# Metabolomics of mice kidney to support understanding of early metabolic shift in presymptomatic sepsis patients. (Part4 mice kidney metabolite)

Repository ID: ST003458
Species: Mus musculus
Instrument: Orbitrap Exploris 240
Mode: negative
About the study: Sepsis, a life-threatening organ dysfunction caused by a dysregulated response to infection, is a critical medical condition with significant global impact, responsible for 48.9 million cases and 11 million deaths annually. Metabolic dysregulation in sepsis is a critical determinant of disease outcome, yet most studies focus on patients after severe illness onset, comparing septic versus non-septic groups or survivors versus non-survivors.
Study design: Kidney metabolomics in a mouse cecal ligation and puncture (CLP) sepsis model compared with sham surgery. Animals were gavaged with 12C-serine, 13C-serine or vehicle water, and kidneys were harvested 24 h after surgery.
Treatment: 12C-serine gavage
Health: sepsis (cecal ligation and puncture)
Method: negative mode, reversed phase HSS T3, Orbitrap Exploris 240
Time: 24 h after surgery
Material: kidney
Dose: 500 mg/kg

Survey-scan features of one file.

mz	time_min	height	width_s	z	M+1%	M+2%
227.067	4.93	1.7e6	3	1	10	-
361.961	4.93	1.3e6	3	1	12	30
371.990	4.93	1.2e6	3	1	14	3
263.044	4.93	1.2e6	3	1	9	32
351.932	4.93	1.1e6	3	1	10	63
259.130	4.93	9.3e5	3	1	11	-
273.073	4.93	7.8e5	3	-	-	-
476.093	5.00	7.6e5	3	1	18	9
201.124	5.01	3.0e6	3	1	10	-
346.047	5.01	8.0e5	3	1	13	-
336.018	5.01	6.4e5	3	-	-	-
325.989	5.01	5.4e5	3	1	13	61
286.189	5.02	1.6e6	3	1	12	-
267.073	5.05	5.0e7	3	1	11	1
259.130	5.05	8.3e6	3	1	12	-
381.066	5.05	6.0e6	3	1	14	2
535.154	5.05	4.9e6	3	1	25	5
325.108	5.05	4.8e6	3	1	13	3
231.932	5.05	1.9e6	5	-	-	-
330.069	5.05	1.7e6	3	1	10	2
303.050	5.05	1.6e6	3	1	12	31
187.942	5.05	1.5e6	5	-	-	-
803.235	5.05	1.2e6	3	1	36	-
202.079	5.05	7.4e5	3	1	15	-
320.173	5.05	5.8e5	3	-	-	-
360.071	5.06	1.4e7	3	1	12	2
628.153	5.06	3.6e6	3	1	27	-
896.233	5.06	7.2e5	3	1	39	-
225.897	5.12	6.0e5	5	-	-	-
135.902	5.12	5.7e5	5	-	-	-
187.109	5.13	7.8e5	3	1	9	-
325.990	5.13	5.7e5	3	-	-	-
432.124	5.13	5.4e5	3	1	14	-
201.125	5.14	3.1e6	3	1	10	-
344.076	5.16	1.6e6	3	1	12	-
203.002	5.16	5.2e5	3	-	-	-
235.082	5.17	7.8e7	3	1	10	1
471.172	5.17	2.5e7	3	1	20	4
112.986	5.17	6.4e6	5	1	2	1
349.075	5.17	3.4e6	3	1	12	2
479.158	5.17	1.2e6	3	1	22	-
202.079	5.17	9.0e5	3	1	14	-
561.068	5.17	7.8e5	3	-	-	-
335.007	5.17	7.7e5	3	1	14	9
524.083	5.17	7.6e5	3	-	-	-
761.181	5.17	7.6e5	2	-	-	-
560.060	5.17	7.1e5	3	-	-	-
376.010	5.17	5.9e5	3	1	17	6
493.154	5.17	5.4e5	3	-	-	-
251.079	5.19	1.8e6	3	1	11	-
182.046	5.19	8.4e5	3	-	-	-
318.005	5.19	7.0e5	3	1	18	-
359.947	5.20	1.7e6	5	1	36	58
187.109	5.24	2.4e6	3	1	8	-
142.051	5.25	1.1e7	3	1	6	1
68.996	5.25	1.8e6	38	1	1	-
231.947	5.25	5.7e5	3	-	-	-
98.061	5.25	5.4e5	3	-	-	-
276.945	5.26	9.0e5	4	1	6	30
302.893	5.26	8.6e5	3	-	-	-
286.973	5.26	8.3e5	4	1	7	-
304.890	5.26	8.2e5	3	-	-	-
266.916	5.26	7.1e5	3	-	-	-
312.921	5.26	5.8e5	3	1	9	64
227.997	5.29	2.1e6	3	1	8	4
206.973	5.30	6.2e5	16	1	5	-
178.978	5.30	5.5e5	20	-	-	-
251.104	5.31	6.3e5	3	1	13	-
215.140	5.32	3.2e6	3	1	10	-
283.068	5.34	4.0e6	3	1	9	2
209.057	5.34	1.3e6	3	1	8	-
233.013	5.35	8.4e5	3	1	9	-
438.162	5.37	7.2e5	3	1	18	-
335.065	5.39	2.5e6	3	1	12	-
188.093	5.39	1.6e6	3	1	8	-
236.060	5.40	5.7e5	3	1	9	-
283.068	5.41	2.2e6	3	1	9	-
144.067	5.43	5.7e6	3	1	6	-
74.025	5.43	9.1e5	2	-	-	-
288.989	5.43	7.5e5	3	-	-	-
278.960	5.43	7.3e5	3	-	-	-
265.119	5.43	6.7e5	3	1	13	-
279.109	5.47	5.8e5	5	-	-	-
225.897	5.48	7.4e5	15	-	-	-
135.902	5.48	6.4e5	15	1	3	30
317.044	5.51	1.0e6	4	-	-	-
188.093	5.51	9.8e5	3	1	7	-
161.046	5.51	7.5e5	3	-	-	-
265.083	5.51	7.4e5	3	1	13	11
277.060	5.52	5.4e6	3	1	11	32
172.122	5.52	3.5e6	3	1	10	-
444.168	5.52	2.7e6	3	1	41	8
490.174	5.52	1.7e6	3	1	23	5
617.297	5.52	9.7e5	3	1	31	-
318.052	5.52	8.6e5	4	1	12	-
414.212	5.52	6.4e5	2	-	-	-
304.079	5.52	6.2e5	3	1	12	-
202.079	5.52	5.7e5	7	1	15	-
217.119	5.52	5.5e5	3	-	-	-
112.986	5.53	7.1e6	7	1	2	1
